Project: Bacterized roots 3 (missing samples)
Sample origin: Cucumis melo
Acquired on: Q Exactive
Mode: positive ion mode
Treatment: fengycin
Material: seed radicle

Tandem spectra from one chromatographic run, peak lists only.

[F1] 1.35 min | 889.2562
107.048:26
170.995:4
174.990:5
189.006:4
193.001:14
219.016:24
237.027:15
239.021:4
277.021:31
295.032:44
383.062:100
441.106:16
459.077:13
487.110:12

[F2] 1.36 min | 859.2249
107.048:44
178.977:9
196.988:5
206.957:11
216.977:5
234.988:44
236.983:5
264.998:5
289.969:5
292.993:100
295.025:7
323.017:36
351.035:21
353.029:9
378.022:7
379.028:8
399.035:21
457.076:25

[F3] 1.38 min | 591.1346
107.048:91
148.952:9
166.962:5
178.978:8
206.957:24
234.989:41
264.999:14
275.018:6
292.994:100
295.024:5
323.020:8
351.035:9

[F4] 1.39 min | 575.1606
107.048:63
132.980:6
150.990:12
170.995:6
174.990:7
190.985:11
193.001:23
201.005:6
208.995:44
219.016:31
237.027:24
239.021:7
249.026:10
267.037:7
277.021:52
295.032:75
383.062:100
441.104:23

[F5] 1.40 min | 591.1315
107.048:98
148.952:10
178.978:9
206.957:26
234.989:46
253.000:4
264.998:14
275.020:6
292.993:100
295.024:6
323.013:8
351.036:10

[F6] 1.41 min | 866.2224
107.048:94
185.973:19
186.980:42
203.984:10
214.997:8
239.984:14
240.992:10
242.990:35
283.023:10
299.991:8
330.034:9
331.022:7
332.029:100
349.034:12
358.030:22
364.018:20
405.022:8
465.077:19

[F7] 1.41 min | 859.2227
107.048:48
178.978:10
206.957:11
234.988:42
236.983:5
264.996:5
275.020:5
289.969:6
292.993:100
295.025:9
323.017:35
351.035:22
353.029:9
378.021:6
379.028:7
399.034:21
457.077:26

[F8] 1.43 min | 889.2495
107.048:23
170.996:6
193.001:14
201.006:4
219.016:23
237.027:16
277.021:35
295.032:42
381.068:4
383.063:100
441.108:14
459.080:10
487.109:14

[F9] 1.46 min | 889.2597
107.048:25
174.990:5
193.001:13
219.016:23
237.027:13
239.022:4
277.021:38
295.032:41
383.062:100
441.108:16
459.079:9
487.109:14

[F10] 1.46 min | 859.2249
107.048:49
178.978:9
206.957:11
234.989:43
264.997:6
289.970:6
292.993:100
295.025:7
323.017:38
351.035:24
353.029:7
378.022:7
379.028:5
399.034:21
457.076:27

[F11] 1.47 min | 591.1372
107.048:98
148.952:10
178.977:8
188.984:4
206.957:26
234.989:50
264.999:12
275.020:4
292.994:100
295.025:6
323.014:9
351.036:9

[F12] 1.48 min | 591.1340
107.048:91
148.952:8
178.978:7
196.988:4
206.957:28
234.988:36
264.998:11
275.020:5
292.993:100
295.025:5
323.014:10
351.034:10
